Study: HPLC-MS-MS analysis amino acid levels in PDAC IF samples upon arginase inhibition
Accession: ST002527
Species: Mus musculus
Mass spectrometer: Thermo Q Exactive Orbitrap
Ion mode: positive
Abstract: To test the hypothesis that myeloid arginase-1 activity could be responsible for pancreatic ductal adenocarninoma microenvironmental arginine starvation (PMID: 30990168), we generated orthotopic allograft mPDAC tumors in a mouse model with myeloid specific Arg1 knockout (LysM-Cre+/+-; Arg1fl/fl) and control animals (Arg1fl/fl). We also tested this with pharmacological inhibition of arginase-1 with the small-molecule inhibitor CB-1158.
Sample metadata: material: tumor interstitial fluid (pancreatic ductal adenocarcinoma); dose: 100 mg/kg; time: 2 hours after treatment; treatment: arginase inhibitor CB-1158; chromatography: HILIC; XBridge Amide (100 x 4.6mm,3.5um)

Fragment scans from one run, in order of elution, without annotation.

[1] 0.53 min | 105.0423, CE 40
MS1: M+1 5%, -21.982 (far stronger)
│ Ion m/z │ Relative intensity │
│ 51.3281 │ 48.5 │
│ 63.2498 │ 62.0 │
│ 63.3857 │ 54.1 │
│ 64.0157 │ 100.0 │
│ 75.6350 │ 52.8 │
│ 79.8240 │ 57.3 │
│ 83.6459 │ 70.5 │
│ 88.4056 │ 72.1 │
│ 91.7168 │ 64.7 │

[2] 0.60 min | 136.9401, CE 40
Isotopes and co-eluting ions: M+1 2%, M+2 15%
│ Ion m/z │ Relative intensity │
│ 61.3547 │ 90.1 │
│ 62.2034 │ 97.0 │
│ 77.8798 │ 92.9 │
│ 82.7761 │ 100.0 │
│ 105.5997 │ 95.0 │

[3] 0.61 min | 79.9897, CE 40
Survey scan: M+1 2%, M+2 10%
│ Ion m/z │ Relative intensity │
│ 56.9655 │ 88.3 │
│ 61.3744 │ 98.0 │
│ 62.4761 │ 100.0 │

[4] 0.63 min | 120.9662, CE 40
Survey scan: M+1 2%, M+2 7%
│ Ion m/z │ Relative intensity │
│ 63.9314 │ 22.5 │
│ 74.0721 │ 59.3 │
│ 74.0786 │ 100.0 │
│ 75.0756 │ 46.0 │

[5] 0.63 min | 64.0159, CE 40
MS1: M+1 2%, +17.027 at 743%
│ Ion m/z │ Relative intensity │
│ 51.9819 │ 90.7 │
│ 61.8540 │ 100.0 │

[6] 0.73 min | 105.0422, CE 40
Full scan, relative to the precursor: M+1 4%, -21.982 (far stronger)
│ Ion m/z │ Relative intensity │
│ 53.1657 │ 75.3 │
│ 81.0979 │ 81.9 │
│ 101.0903 │ 100.0 │

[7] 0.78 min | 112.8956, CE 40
│ Ion m/z │ Relative intensity │
│ 51.9419 │ 5.8 │
│ 70.0653 │ 43.8 │
│ 91.8676 │ 6.0 │
│ 96.0806 │ 33.0 │
│ 112.8956 │ 100.0 │

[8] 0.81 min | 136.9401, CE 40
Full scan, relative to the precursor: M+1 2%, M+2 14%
│ Ion m/z │ Relative intensity │
│ 103.5773 │ 97.9 │
│ 119.8894 │ 100.0 │

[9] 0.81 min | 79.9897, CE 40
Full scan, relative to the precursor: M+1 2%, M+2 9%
│ Ion m/z │ Relative intensity │
│ 68.5175 │ 100.0 │

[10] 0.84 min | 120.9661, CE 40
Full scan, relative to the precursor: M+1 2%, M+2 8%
│ Ion m/z │ Relative intensity │
│ 74.0722 │ 56.2 │
│ 74.0786 │ 100.0 │

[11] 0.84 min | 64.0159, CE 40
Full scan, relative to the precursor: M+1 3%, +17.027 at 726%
│ Ion m/z │ Relative intensity │
│ 62.7365 │ 100.0 │
│ 62.9048 │ 98.6 │

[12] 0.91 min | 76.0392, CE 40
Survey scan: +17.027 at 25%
│ Ion m/z │ Relative intensity │
│ 54.8674 │ 38.4 │
│ 56.7165 │ 34.7 │
│ 58.0654 │ 100.0 │
│ 66.3226 │ 37.5 │
│ 70.7398 │ 45.8 │

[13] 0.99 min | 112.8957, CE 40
│ Ion m/z │ Relative intensity │
│ 58.0656 │ 6.2 │
│ 70.0653 │ 28.3 │
│ 83.9338 │ 6.1 │
│ 96.0807 │ 17.9 │
│ 112.8957 │ 100.0 │

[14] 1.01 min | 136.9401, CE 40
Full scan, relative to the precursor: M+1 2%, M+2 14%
│ Ion m/z │ Relative intensity │
│ 137.1072 │ 100.0 │

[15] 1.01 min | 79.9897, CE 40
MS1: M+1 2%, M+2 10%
│ Ion m/z │ Relative intensity │
│ 54.3095 │ 100.0 │
│ 59.1307 │ 98.3 │

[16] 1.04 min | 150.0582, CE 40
│ Ion m/z │ Relative intensity │
│ 60.8892 │ 69.3 │
│ 104.0527 │ 84.6 │
│ 105.0146 │ 63.0 │
│ 132.1023 │ 100.0 │
│ 133.0308 │ 89.2 │

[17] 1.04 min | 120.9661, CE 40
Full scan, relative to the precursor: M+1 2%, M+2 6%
│ Ion m/z │ Relative intensity │
│ 57.7027 │ 25.1 │
│ 65.7344 │ 24.5 │
│ 74.0726 │ 40.2 │
│ 74.0785 │ 100.0 │
│ 84.3295 │ 27.6 │
│ 93.8577 │ 26.3 │

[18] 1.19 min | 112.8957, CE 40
│ Ion m/z │ Relative intensity │
│ 64.0324 │ 5.4 │
│ 70.0652 │ 30.8 │
│ 96.0807 │ 10.4 │
│ 112.8957 │ 100.0 │

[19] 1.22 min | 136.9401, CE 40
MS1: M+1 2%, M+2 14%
│ Ion m/z │ Relative intensity │
│ 64.3272 │ 100.0 │
│ 86.0840 │ 74.5 │
│ 93.3721 │ 86.6 │
│ 101.5616 │ 80.9 │
│ 105.1610 │ 96.0 │
│ 120.6488 │ 92.7 │
│ 122.9604 │ 89.9 │
│ 124.2320 │ 91.8 │
│ 127.6369 │ 88.4 │

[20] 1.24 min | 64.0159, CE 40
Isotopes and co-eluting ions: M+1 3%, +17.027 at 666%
│ Ion m/z │ Relative intensity │
│ 64.0182 │ 100.0 │

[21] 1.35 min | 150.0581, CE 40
│ Ion m/z │ Relative intensity │
│ 59.9706 │ 85.0 │
│ 61.0108 │ 100.0 │
│ 81.9165 │ 97.4 │

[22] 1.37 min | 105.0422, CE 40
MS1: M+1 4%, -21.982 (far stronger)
│ Ion m/z │ Relative intensity │
│ 64.0160 │ 100.0 │
│ 73.5428 │ 72.7 │
│ 76.9712 │ 70.2 │
│ 91.3792 │ 64.8 │

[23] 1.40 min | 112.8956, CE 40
│ Ion m/z │ Relative intensity │
│ 70.0652 │ 25.2 │
│ 96.0810 │ 10.4 │
│ 106.9567 │ 5.8 │
│ 112.8958 │ 100.0 │

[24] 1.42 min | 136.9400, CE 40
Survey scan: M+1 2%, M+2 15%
│ Ion m/z │ Relative intensity │
│ 59.2579 │ 99.6 │
│ 66.1181 │ 84.2 │
│ 67.4089 │ 81.4 │
│ 74.8068 │ 91.6 │
│ 84.9537 │ 100.0 │
│ 89.0960 │ 86.4 │
│ 99.7729 │ 89.2 │

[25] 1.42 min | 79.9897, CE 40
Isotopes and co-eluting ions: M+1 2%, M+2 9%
│ Ion m/z │ Relative intensity │
│ 51.9226 │ 75.9 │
│ 63.2017 │ 100.0 │
│ 69.8518 │ 83.1 │
│ 77.3120 │ 78.8 │

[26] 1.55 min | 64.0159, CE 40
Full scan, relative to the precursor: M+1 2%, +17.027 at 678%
│ Ion m/z │ Relative intensity │
│ 50.9396 │ 82.2 │
│ 59.2043 │ 100.0 │

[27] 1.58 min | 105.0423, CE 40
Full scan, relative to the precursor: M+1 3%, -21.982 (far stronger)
│ Ion m/z │ Relative intensity │
│ 50.6395 │ 47.3 │
│ 54.7301 │ 46.5 │
│ 64.0160 │ 100.0 │
│ 64.8959 │ 49.6 │
│ 72.4877 │ 55.9 │
│ 103.2445 │ 61.5 │

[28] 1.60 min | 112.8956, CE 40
│ Ion m/z │ Relative intensity │
│ 70.0651 │ 18.9 │
│ 74.0518 │ 5.0 │
│ 96.0807 │ 13.5 │
│ 112.8957 │ 100.0 │

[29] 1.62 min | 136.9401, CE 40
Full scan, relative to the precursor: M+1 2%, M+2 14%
│ Ion m/z │ Relative intensity │
│ 55.0100 │ 62.3 │
│ 60.0946 │ 64.2 │
│ 75.8917 │ 84.9 │
│ 109.6248 │ 100.0 │
│ 122.5679 │ 81.4 │

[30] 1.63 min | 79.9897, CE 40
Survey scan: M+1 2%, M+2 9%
│ Ion m/z │ Relative intensity │
│ 61.0197 │ 77.5 │
│ 63.6212 │ 93.6 │
│ 66.7115 │ 87.7 │
│ 69.3670 │ 79.3 │
│ 78.1429 │ 100.0 │

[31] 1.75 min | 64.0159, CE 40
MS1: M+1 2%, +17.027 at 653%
│ Ion m/z │ Relative intensity │
│ 52.0826 │ 100.0 │

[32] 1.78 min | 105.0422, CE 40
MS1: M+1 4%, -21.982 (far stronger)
│ Ion m/z │ Relative intensity │
│ 60.1146 │ 62.4 │
│ 64.0160 │ 100.0 │
│ 75.3525 │ 79.4 │
│ 100.1635 │ 70.7 │

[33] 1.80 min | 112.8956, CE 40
│ Ion m/z │ Relative intensity │
│ 52.9660 │ 3.9 │
│ 70.0652 │ 21.0 │
│ 96.0804 │ 7.6 │
│ 112.8957 │ 100.0 │

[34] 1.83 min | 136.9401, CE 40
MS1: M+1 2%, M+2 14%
│ Ion m/z │ Relative intensity │
│ 84.5279 │ 97.6 │
│ 89.2217 │ 86.4 │
│ 95.8204 │ 87.6 │
│ 114.9742 │ 100.0 │
│ 134.9279 │ 87.8 │

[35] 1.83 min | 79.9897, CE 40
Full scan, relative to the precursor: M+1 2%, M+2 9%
│ Ion m/z │ Relative intensity │
│ 50.5284 │ 77.7 │
│ 53.5803 │ 100.0 │
│ 56.7942 │ 81.1 │
│ 62.6634 │ 85.7 │
│ 63.9940 │ 84.5 │
│ 68.5901 │ 83.2 │
│ 75.8357 │ 92.5 │

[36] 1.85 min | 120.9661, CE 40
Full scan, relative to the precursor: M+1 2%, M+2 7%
│ Ion m/z │ Relative intensity │
│ 74.0723 │ 37.4 │
│ 74.0787 │ 100.0 │
│ 75.0756 │ 23.2 │
│ 115.8661 │ 20.4 │

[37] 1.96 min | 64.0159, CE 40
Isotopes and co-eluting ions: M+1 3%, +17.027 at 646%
│ Ion m/z │ Relative intensity │
│ 57.5696 │ 100.0 │

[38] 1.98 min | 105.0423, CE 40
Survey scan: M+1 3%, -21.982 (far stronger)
│ Ion m/z │ Relative intensity │
│ 64.0158 │ 100.0 │
│ 89.9959 │ 45.3 │

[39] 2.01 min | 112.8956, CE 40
│ Ion m/z │ Relative intensity │
│ 70.0650 │ 14.4 │
│ 85.0758 │ 6.5 │
│ 96.0807 │ 9.2 │
│ 112.8957 │ 100.0 │

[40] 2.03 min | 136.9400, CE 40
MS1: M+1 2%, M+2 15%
│ Ion m/z │ Relative intensity │
│ 50.8645 │ 72.4 │
│ 56.2374 │ 69.7 │
│ 57.7016 │ 71.9 │
│ 61.9882 │ 69.5 │
│ 63.6317 │ 100.0 │
│ 68.5567 │ 71.1 │
│ 74.3827 │ 73.6 │
│ 75.8591 │ 86.4 │
│ 78.5417 │ 70.2 │
│ 123.3892 │ 83.3 │

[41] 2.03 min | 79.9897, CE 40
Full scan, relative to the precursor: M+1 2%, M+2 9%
│ Ion m/z │ Relative intensity │
│ 51.2746 │ 68.1 │
│ 51.3316 │ 72.6 │
│ 54.6404 │ 74.4 │
│ 56.2047 │ 67.5 │
│ 66.9839 │ 78.8 │
│ 74.6409 │ 100.0 │

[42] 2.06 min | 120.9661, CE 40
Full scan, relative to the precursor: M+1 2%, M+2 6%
│ Ion m/z │ Relative intensity │
│ 74.0721 │ 67.1 │
│ 74.0785 │ 100.0 │
│ 75.0756 │ 43.8 │

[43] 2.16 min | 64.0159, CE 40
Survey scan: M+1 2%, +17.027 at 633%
│ Ion m/z │ Relative intensity │
│ 51.9275 │ 64.6 │
│ 53.0025 │ 93.9 │
│ 56.1048 │ 100.0 │

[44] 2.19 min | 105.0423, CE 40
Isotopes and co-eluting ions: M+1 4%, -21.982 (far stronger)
│ Ion m/z │ Relative intensity │
│ 56.8736 │ 44.6 │
│ 60.2528 │ 51.0 │
│ 61.3385 │ 45.1 │
│ 64.0158 │ 100.0 │
│ 69.1953 │ 52.3 │
│ 82.0376 │ 42.4 │
│ 96.6272 │ 47.4 │

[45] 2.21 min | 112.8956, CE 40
│ Ion m/z │ Relative intensity │
│ 61.9974 │ 4.5 │
│ 69.0447 │ 5.2 │
│ 70.0651 │ 16.4 │
│ 72.8810 │ 5.1 │
│ 96.0805 │ 11.1 │
│ 112.8957 │ 100.0 │

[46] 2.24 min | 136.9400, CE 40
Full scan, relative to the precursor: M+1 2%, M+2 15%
│ Ion m/z │ Relative intensity │
│ 50.2441 │ 70.6 │
│ 52.3754 │ 77.4 │
│ 71.1084 │ 97.3 │
│ 74.1543 │ 85.0 │
│ 79.5442 │ 89.1 │
│ 82.3194 │ 100.0 │
│ 82.3289 │ 83.8 │
│ 123.1970 │ 98.3 │
│ 132.0973 │ 89.1 │
│ 133.3821 │ 95.1 │

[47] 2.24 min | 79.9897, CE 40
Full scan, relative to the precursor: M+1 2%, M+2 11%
│ Ion m/z │ Relative intensity │
│ 65.4161 │ 90.7 │
│ 76.8724 │ 100.0 │

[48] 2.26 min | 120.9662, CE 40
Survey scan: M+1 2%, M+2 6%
│ Ion m/z │ Relative intensity │
│ 66.7075 │ 25.9 │
│ 74.0786 │ 100.0 │
│ 77.2720 │ 23.4 │
│ 80.5309 │ 28.4 │
│ 90.7316 │ 24.5 │

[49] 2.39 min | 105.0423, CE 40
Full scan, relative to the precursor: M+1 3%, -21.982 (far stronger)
│ Ion m/z │ Relative intensity │
│ 63.8394 │ 87.7 │
│ 80.8929 │ 100.0 │

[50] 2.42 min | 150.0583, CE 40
│ Ion m/z │ Relative intensity │
│ 56.0498 │ 70.8 │
│ 56.9163 │ 35.2 │
│ 74.0340 │ 44.9 │
│ 96.9080 │ 44.4 │
│ 104.0527 │ 100.0 │

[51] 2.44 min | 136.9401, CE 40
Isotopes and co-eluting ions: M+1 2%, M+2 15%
│ Ion m/z │ Relative intensity │
│ 52.7602 │ 77.8 │
│ 57.4531 │ 71.4 │
│ 59.9556 │ 70.2 │
│ 64.7547 │ 73.4 │
│ 96.4764 │ 91.6 │
│ 97.5521 │ 100.0 │

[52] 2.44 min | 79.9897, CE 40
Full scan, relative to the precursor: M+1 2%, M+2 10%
│ Ion m/z │ Relative intensity │
│ 50.4103 │ 76.4 │
│ 54.1662 │ 97.6 │
│ 71.1125 │ 100.0 │

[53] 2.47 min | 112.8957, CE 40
│ Ion m/z │ Relative intensity │
│ 68.0443 │ 5.4 │
│ 70.0652 │ 16.0 │
│ 96.0806 │ 7.4 │
│ 112.8957 │ 100.0 │

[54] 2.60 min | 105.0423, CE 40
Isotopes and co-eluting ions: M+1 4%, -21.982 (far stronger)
│ Ion m/z │ Relative intensity │
│ 50.5189 │ 39.8 │
│ 57.5409 │ 45.2 │
│ 58.5886 │ 46.0 │
│ 59.6786 │ 51.9 │
│ 64.0160 │ 100.0 │

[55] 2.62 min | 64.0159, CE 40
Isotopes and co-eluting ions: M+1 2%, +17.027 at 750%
│ Ion m/z │ Relative intensity │
│ 57.2402 │ 100.0 │

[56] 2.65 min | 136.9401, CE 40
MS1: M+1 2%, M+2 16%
│ Ion m/z │ Relative intensity │
│ 78.1919 │ 80.9 │
│ 81.6540 │ 100.0 │
│ 120.4191 │ 88.2 │

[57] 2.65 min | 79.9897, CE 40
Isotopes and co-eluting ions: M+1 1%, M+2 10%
│ Ion m/z │ Relative intensity │
│ 57.2618 │ 97.7 │
│ 58.8520 │ 100.0 │
│ 58.9978 │ 85.4 │
│ 68.4649 │ 95.3 │

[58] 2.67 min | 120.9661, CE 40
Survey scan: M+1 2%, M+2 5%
│ Ion m/z │ Relative intensity │
│ 74.0722 │ 46.3 │
│ 74.0785 │ 100.0 │
│ 75.0756 │ 30.2 │

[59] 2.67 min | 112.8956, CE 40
│ Ion m/z │ Relative intensity │
│ 70.0652 │ 14.2 │
│ 88.9341 │ 4.8 │
│ 92.0343 │ 7.4 │
│ 96.0807 │ 6.6 │
│ 112.8956 │ 100.0 │

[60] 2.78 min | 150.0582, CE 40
│ Ion m/z │ Relative intensity │
│ 56.0497 │ 100.0 │
│ 61.0107 │ 87.4 │
│ 104.0533 │ 90.1 │
│ 132.1034 │ 80.1 │

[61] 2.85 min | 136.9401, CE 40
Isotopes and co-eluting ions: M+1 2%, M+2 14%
│ Ion m/z │ Relative intensity │
│ 103.9691 │ 100.0 │

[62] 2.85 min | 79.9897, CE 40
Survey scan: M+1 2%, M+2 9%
│ Ion m/z │ Relative intensity │
│ 58.4981 │ 100.0 │
│ 72.1337 │ 97.1 │

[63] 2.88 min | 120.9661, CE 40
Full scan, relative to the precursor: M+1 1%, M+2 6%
│ Ion m/z │ Relative intensity │
│ 74.0723 │ 38.9 │
│ 74.0785 │ 100.0 │
│ 104.1399 │ 25.7 │

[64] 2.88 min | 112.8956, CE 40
│ Ion m/z │ Relative intensity │
│ 65.9461 │ 5.8 │
│ 67.9601 │ 5.8 │
│ 69.0602 │ 5.7 │
│ 70.0651 │ 15.1 │
│ 72.0810 │ 5.6 │
│ 96.0807 │ 8.7 │
│ 112.8958 │ 100.0 │

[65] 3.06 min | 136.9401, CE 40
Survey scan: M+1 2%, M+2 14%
│ Ion m/z │ Relative intensity │
│ 50.0457 │ 74.1 │
│ 56.2802 │ 74.2 │
│ 59.5478 │ 71.4 │
│ 73.3525 │ 82.4 │
│ 84.6911 │ 81.0 │
│ 109.5929 │ 82.1 │
│ 116.5579 │ 100.0 │

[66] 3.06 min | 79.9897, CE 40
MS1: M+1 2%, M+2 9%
│ Ion m/z │ Relative intensity │
│ 51.5088 │ 84.3 │
│ 52.8023 │ 100.0 │
│ 61.9082 │ 99.5 │
│ 77.0347 │ 98.8 │

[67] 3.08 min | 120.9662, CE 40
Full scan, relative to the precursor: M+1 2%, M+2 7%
│ Ion m/z │ Relative intensity │
│ 74.0721 │ 41.6 │
│ 74.0786 │ 100.0 │
│ 75.0757 │ 50.6 │
│ 117.9398 │ 29.1 │

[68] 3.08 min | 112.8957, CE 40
│ Ion m/z │ Relative intensity │
│ 59.0043 │ 9.2 │
│ 70.0652 │ 22.8 │
│ 72.0805 │ 13.4 │
│ 96.0808 │ 11.0 │
│ 100.9968 │ 10.2 │
│ 112.8958 │ 100.0 │

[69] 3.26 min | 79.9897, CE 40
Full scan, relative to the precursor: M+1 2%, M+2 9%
│ Ion m/z │ Relative intensity │
│ 56.9354 │ 82.9 │
│ 70.9526 │ 95.9 │
│ 76.2018 │ 88.6 │
│ 77.1261 │ 100.0 │

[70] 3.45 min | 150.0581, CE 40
│ Ion m/z │ Relative intensity │
│ 54.0815 │ 33.7 │
│ 56.0498 │ 73.6 │
│ 70.0652 │ 48.1 │
│ 104.0531 │ 100.0 │
│ 132.1025 │ 72.5 │

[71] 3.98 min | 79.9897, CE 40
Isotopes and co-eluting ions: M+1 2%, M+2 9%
│ Ion m/z │ Relative intensity │
│ 55.6289 │ 84.8 │
│ 60.3367 │ 97.5 │
│ 66.3723 │ 95.6 │
│ 68.3320 │ 100.0 │
│ 70.1466 │ 97.5 │
│ 70.7291 │ 91.0 │

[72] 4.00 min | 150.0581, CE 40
│ Ion m/z │ Relative intensity │
│ 56.0498 │ 100.0 │
│ 61.0108 │ 70.3 │
│ 104.0531 │ 47.1 │
│ 132.1023 │ 90.1 │
│ 132.9771 │ 34.2 │
│ 134.8553 │ 37.8 │

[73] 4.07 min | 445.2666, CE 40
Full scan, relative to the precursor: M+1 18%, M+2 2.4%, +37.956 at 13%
│ Ion m/z │ Relative intensity │
│ 59.0607 │ 100.0 │
│ 89.0597 │ 3.8 │

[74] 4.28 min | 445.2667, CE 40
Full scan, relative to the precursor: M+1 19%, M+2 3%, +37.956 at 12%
│ Ion m/z │ Relative intensity │
│ 59.0607 │ 100.0 │
│ 89.0597 │ 2.8 │

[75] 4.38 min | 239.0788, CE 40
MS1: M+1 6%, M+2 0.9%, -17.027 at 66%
│ Ion m/z │ Relative intensity │
│ 59.0607 │ 100.0 │
│ 89.0601 │ 2.0 │

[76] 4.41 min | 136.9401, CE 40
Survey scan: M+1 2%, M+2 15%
│ Ion m/z │ Relative intensity │
│ 82.0533 │ 84.5 │
│ 107.9393 │ 92.5 │
│ 123.0223 │ 100.0 │

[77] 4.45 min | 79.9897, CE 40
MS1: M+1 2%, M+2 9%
│ Ion m/z │ Relative intensity │
│ 62.8678 │ 100.0 │
│ 69.7048 │ 87.5 │
│ 77.9934 │ 89.9 │

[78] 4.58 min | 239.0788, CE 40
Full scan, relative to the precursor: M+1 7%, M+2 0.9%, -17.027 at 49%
│ Ion m/z │ Relative intensity │
│ 59.0607 │ 100.0 │
│ 89.0598 │ 8.7 │
│ 133.0861 │ 1.8 │

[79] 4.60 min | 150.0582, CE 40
│ Ion m/z │ Relative intensity │
│ 56.0496 │ 77.4 │
│ 79.9574 │ 43.4 │
│ 88.0753 │ 40.7 │
│ 104.0529 │ 100.0 │
│ 115.9236 │ 44.3 │
│ 150.0551 │ 73.1 │

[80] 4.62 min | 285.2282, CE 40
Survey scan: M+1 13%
│ Ion m/z │ Relative intensity │
│ 59.0607 │ 100.0 │
│ 100.1120 │ 1.3 │

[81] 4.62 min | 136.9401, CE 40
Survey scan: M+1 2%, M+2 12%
│ Ion m/z │ Relative intensity │
│ 59.9029 │ 100.0 │

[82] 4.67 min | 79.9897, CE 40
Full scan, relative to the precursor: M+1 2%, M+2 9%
│ Ion m/z │ Relative intensity │
│ 60.6738 │ 83.4 │
│ 66.5001 │ 77.0 │
│ 78.1607 │ 100.0 │

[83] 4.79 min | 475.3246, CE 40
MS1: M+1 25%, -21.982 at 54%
│ Ion m/z │ Relative intensity │
│ 59.0606 │ 0.6 │
│ 457.3157 │ 0.7 │
│ 475.3255 │ 100.0 │

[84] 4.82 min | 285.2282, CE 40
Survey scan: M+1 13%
│ Ion m/z │ Relative intensity │
│ 59.0607 │ 100.0 │

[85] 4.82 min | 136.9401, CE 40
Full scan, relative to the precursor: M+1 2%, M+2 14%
│ Ion m/z │ Relative intensity │
│ 54.1457 │ 85.4 │
│ 72.8491 │ 93.2 │
│ 76.7573 │ 100.0 │
│ 109.4308 │ 88.9 │

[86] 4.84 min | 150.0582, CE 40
│ Ion m/z │ Relative intensity │
│ 56.0497 │ 55.6 │
│ 83.0111 │ 28.5 │
│ 85.1177 │ 28.9 │
│ 94.0652 │ 57.8 │
│ 99.0448 │ 31.5 │
│ 104.0529 │ 59.8 │
│ 133.0320 │ 43.1 │
│ 150.0554 │ 100.0 │

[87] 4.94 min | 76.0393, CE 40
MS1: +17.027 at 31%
│ Ion m/z │ Relative intensity │
│ 58.0653 │ 100.0 │
│ 62.4440 │ 35.9 │

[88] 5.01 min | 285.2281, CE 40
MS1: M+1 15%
│ Ion m/z │ Relative intensity │
│ 59.0607 │ 100.0 │
│ 100.1121 │ 1.1 │

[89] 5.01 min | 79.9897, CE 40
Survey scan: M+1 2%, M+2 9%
│ Ion m/z │ Relative intensity │
│ 50.4582 │ 78.8 │
│ 52.1306 │ 77.6 │
│ 61.4142 │ 100.0 │
│ 61.7844 │ 73.1 │
│ 72.0337 │ 79.3 │

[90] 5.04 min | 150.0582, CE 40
│ Ion m/z │ Relative intensity │
│ 56.0498 │ 54.4 │
│ 94.0651 │ 100.0 │
│ 104.0529 │ 66.6 │
│ 133.0314 │ 71.5 │
│ 150.0548 │ 100.0 │

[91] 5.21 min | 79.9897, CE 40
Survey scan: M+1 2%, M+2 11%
│ Ion m/z │ Relative intensity │
│ 51.5343 │ 76.7 │
│ 63.0548 │ 86.3 │
│ 66.1973 │ 80.6 │
│ 75.9667 │ 100.0 │

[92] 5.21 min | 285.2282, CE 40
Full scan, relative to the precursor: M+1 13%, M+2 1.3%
│ Ion m/z │ Relative intensity │
│ 59.0607 │ 100.0 │
│ 88.9971 │ 1.6 │
│ 100.1115 │ 1.9 │

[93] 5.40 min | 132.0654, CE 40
│ Ion m/z │ Relative intensity │
│ 69.0700 │ 7.3 │
│ 86.0965 │ 100.0 │

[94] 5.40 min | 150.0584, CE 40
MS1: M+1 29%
│ Ion m/z │ Relative intensity │
│ 56.0495 │ 60.4 │
│ 61.0107 │ 45.9 │
│ 104.0528 │ 100.0 │
│ 132.1012 │ 41.8 │

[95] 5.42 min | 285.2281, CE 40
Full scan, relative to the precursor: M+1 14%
│ Ion m/z │ Relative intensity │
│ 59.0607 │ 100.0 │

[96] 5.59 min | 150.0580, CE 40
│ Ion m/z │ Relative intensity │
│ 56.0497 │ 100.0 │
│ 104.0530 │ 98.6 │
│ 133.0320 │ 72.8 │
│ 135.9176 │ 53.8 │

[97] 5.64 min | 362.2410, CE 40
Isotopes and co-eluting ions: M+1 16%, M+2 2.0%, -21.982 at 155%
│ Ion m/z │ Relative intensity │
│ 344.2292 │ 0.5 │
│ 362.2412 │ 100.0 │

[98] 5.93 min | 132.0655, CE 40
│ Ion m/z │ Relative intensity │
│ 69.0700 │ 7.5 │
│ 86.0964 │ 100.0 │

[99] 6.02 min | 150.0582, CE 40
│ Ion m/z │ Relative intensity │
│ 56.0498 │ 27.4 │
│ 87.0263 │ 12.4 │
│ 88.0755 │ 13.3 │
│ 94.0651 │ 34.8 │
│ 104.0529 │ 16.1 │
│ 106.0651 │ 14.4 │
│ 122.0600 │ 29.3 │
│ 128.9020 │ 11.3 │
│ 133.0317 │ 24.6 │
│ 150.0548 │ 100.0 │

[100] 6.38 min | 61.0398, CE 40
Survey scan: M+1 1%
│ Ion m/z │ Relative intensity │
│ 51.3793 │ 1.4 │
│ 61.0399 │ 100.0 │
